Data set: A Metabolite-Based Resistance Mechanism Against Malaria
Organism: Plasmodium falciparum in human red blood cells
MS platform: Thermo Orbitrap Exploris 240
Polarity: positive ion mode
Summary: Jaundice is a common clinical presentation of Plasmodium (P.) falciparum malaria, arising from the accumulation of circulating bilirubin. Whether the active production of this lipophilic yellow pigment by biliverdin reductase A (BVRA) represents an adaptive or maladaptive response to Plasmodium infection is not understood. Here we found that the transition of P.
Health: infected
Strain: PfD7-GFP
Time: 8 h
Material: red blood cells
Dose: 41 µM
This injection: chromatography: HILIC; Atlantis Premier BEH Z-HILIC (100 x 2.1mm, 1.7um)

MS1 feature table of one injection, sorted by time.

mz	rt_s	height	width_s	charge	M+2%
799.684	918	2.0e5	29	-	-
858.450	918	1.8e5	10	-	-
422.035	918	1.7e5	7	-	-
796.632	918	1.1e5	6	-	-
405.009	919	3.9e5	9	-	-
858.393	919	1.7e5	13	-	-
795.104	919	1.4e5	10	-	-
839.554	919	1.1e5	15	-	-
896.526	920	2.3e5	14	-	-
882.408	920	1.8e5	20	-	-
793.261	920	1.6e5	19	-	-
886.585	920	1.4e5	8	-	-
723.096	920	1.3e5	6	-	-
848.665	920	1.1e5	6	-	-
892.410	921	2.2e5	11	-	-
805.582	921	2.2e5	25	-	-
886.348	921	1.7e5	8	-	-
844.162	921	1.3e5	12	-	-
758.350	921	1.3e5	19	-	-
151.096	921	1.1e5	212	-	-
802.524	921	1.1e5	6	-	-
801.470	921	1.0e5	6	-	-
613.158	921	7.8e4	7	-	-
723.192	922	2.8e5	6	-	-
844.055	922	2.6e5	4	-	-
759.652	922	2.6e5	19	-	-
798.578	922	2.0e5	10	-	-
793.156	922	2.0e5	8	-	-
799.737	922	2.0e5	9	-	-
843.111	922	1.5e5	12	-	-
844.886	922	1.5e5	23	-	-
839.832	922	1.3e5	12	-	-
796.210	923	4.5e5	9	-	-
794.892	923	2.3e5	5	-	-
846.719	923	2.0e5	9	-	-
896.821	923	1.8e5	14	-	-
888.998	923	1.6e5	7	-	-
893.763	923	1.3e5	13	-	-
887.350	924	2.7e5	6	-	-
896.467	924	2.6e5	6	-	-
839.444	924	2.5e5	9	2	-
793.998	924	2.4e5	12	-	-
836.998	924	2.0e5	15	-	-
889.528	924	1.9e5	22	-	-
756.701	924	1.9e5	19	-	-
893.587	924	1.9e5	27	-	-
892.820	924	1.8e5	31	-	-
836.277	924	1.7e5	9	-	-
840.835	924	1.6e5	7	-	-
757.751	924	1.4e5	5	-	-
805.477	925	2.9e5	7	-	-
896.703	925	2.8e5	7	-	-
891.705	925	2.6e5	6	-	-
758.151	925	2.4e5	8	-	-
837.163	925	2.4e5	9	-	-
842.944	925	2.3e5	19	-	-
838.331	925	2.1e5	10	-	-
887.528	925	1.6e5	7	-	-
850.557	925	1.6e5	25	-	-
688.593	925	1.3e5	11	-	-
890.116	925	2.9e5	8	-	-
796.578	925	2.9e5	10	-	-
844.275	925	2.7e5	26	2	-
882.521	925	2.4e5	4	-	-
888.292	925	2.3e5	12	-	-
798.893	925	2.3e5	19	1	-
846.554	925	2.2e5	8	-	-
893.704	925	2.1e5	19	-	-
802.155	925	2.0e5	13	-	-
885.633	925	2.0e5	6	-	-
813.268	925	2.0e5	7	-	-
839.667	925	2.0e5	28	-	-
798.632	925	1.9e5	14	-	-
846.328	925	1.5e5	10	-	-
795.632	925	1.5e5	6	-	-
887.880	925	1.5e5	12	-	-
890.233	925	1.4e5	8	-	-
885.350	925	1.3e5	15	-	-
800.049	926	3.3e5	4	-	-
798.526	926	3.1e5	21	-	-
838.109	926	3.0e5	7	-	-
894.348	926	2.3e5	12	-	-
723.384	926	1.9e5	10	-	-
892.761	926	1.8e5	10	-	-
886.407	926	1.7e5	13	-	-
756.500	926	1.7e5	23	-	-
795.368	926	1.7e5	7	-	-
210.110	926	1.4e5	71	-	-
805.370	926	9.1e4	6	-	-
759.602	927	5.3e5	5	-	-
800.154	927	2.6e5	9	-	-
805.740	927	2.5e5	13	-	-
758.250	927	2.5e5	30	-	-
721.478	927	2.5e5	14	-	-
797.788	927	2.4e5	6	-	-
793.945	927	2.2e5	30	-	-
799.839	927	1.9e5	9	-	-
858.282	927	1.6e5	16	-	-
721.288	928	5.6e5	10	-	-
843.443	928	4.1e5	22	-	-
755.099	928	1.8e5	12	-	-
890.175	928	1.7e5	6	-	-
888.880	928	1.6e5	18	-	-
837.330	928	1.6e5	7	2	-
800.314	928	1.4e5	9	-	-
838.497	928	1.1e5	12	-	-
721.383	929	5.6e5	4	-	-
185.983	929	5.1e5	124	-	-
795.998	929	2.9e5	17	-	-
756.550	929	2.7e5	21	-	-
800.368	929	2.4e5	8	-	-
758.300	929	2.4e5	8	-	-
723.288	929	2.0e5	22	-	-
889.116	929	1.9e5	6	-	-
125.986	930	4.0e5	196	-	-
842.833	930	2.7e5	12	-	-
843.000	930	2.4e5	10	-	-
837.052	930	2.1e5	9	3	-
756.600	930	1.7e5	22	-	-
839.277	930	1.6e5	66	-	-
843.166	930	1.5e5	17	-	-
798.157	931	3.7e5	23	-	-
759.150	931	2.4e5	12	-	-
759.701	931	1.9e5	30	-	-
886.586	931	1.8e5	6	-	-
136.062	931	1.3e5	337	-	-
846.609	931	1.3e5	9	-	-
795.526	932	2.6e5	4	-	-
844.719	932	2.5e5	32	-	-
885.408	932	1.7e5	21	-	-
889.232	932	1.4e5	9	-	-
892.527	932	1.3e5	9	-	-
837.218	933	2.1e5	7	-	-
847.276	933	8.9e4	9	-	-
760.198	934	2.4e5	11	-	-
846.663	934	2.1e5	14	-	-
801.418	934	2.0e5	8	-	-
844.109	934	2.0e5	23	-	-
802.261	934	1.5e5	20	-	-
758.701	934	1.3e5	7	-	-
892.879	935	2.6e5	18	-	-
813.057	935	1.9e5	12	-	-
889.409	935	1.8e5	10	-	-
837.609	935	1.8e5	6	-	-
74.060	935	1.4e5	355	-	-
843.220	936	2.6e5	11	-	-
805.529	936	2.2e5	30	-	-
800.315	936	1.8e5	12	-	-
888.585	936	1.8e5	15	-	-
795.419	936	1.4e5	5	-	-
836.718	936	1.4e5	6	-	-
838.553	936	1.3e5	6	-	-
846.885	937	2.4e5	20	-	-
896.408	937	1.9e5	10	-	-
839.021	937	1.3e5	6	-	-
186.981	937	1.1e5	117	-	-
839.831	937	3.3e5	22	-	-
321.700	937	2.3e5	9	-	-
893.820	937	2.2e5	9	-	-
885.465	937	2.0e5	11	-	-
896.291	937	1.7e5	14	-	-
802.366	937	1.6e5	13	-	-
889.176	937	1.3e5	11	-	-
723.383	938	3.9e5	9	-	-
796.526	938	2.6e5	16	-	-
882.353	938	1.8e5	20	-	-
837.163	938	1.8e5	6	-	-
896.234	938	1.6e5	6	-	-
882.632	938	1.5e5	10	-	-
850.670	938	1.4e5	8	-	-
801.314	938	1.0e5	7	-	-
298.187	939	3.5e5	8	-	-
800.049	939	2.4e5	8	-	-
892.292	939	2.1e5	19	-	-
890.291	939	2.1e5	5	-	-
889.468	939	1.8e5	11	-	-
845.165	939	1.8e5	4	-	-
846.942	939	1.8e5	10	-	-
795.945	939	1.7e5	15	-	-
887.115	939	1.7e5	15	-	-
144.957	939	1.3e5	53	-	-
892.998	940	4.2e5	5	-	-
799.997	940	2.5e5	33	-	-
850.113	940	2.5e5	30	-	-
758.001	940	1.8e5	7	-	-
714.642	940	1.8e5	7	-	-
795.632	940	1.6e5	10	-	-
858.394	940	1.5e5	10	-	-
848.997	940	1.4e5	9	-	-
795.209	940	1.4e5	5	-	-
886.290	940	1.2e5	10	-	-
801.472	940	1.1e5	9	-	-
756.451	941	4.0e5	8	-	-
887.467	941	3.0e5	7	-	-
844.055	941	2.8e5	18	-	-
839.775	941	2.7e5	29	-	-
757.951	941	2.3e5	6	-	-
837.442	941	2.3e5	8	-	-
802.207	941	2.1e5	7	-	-
800.367	941	2.0e5	12	-	-
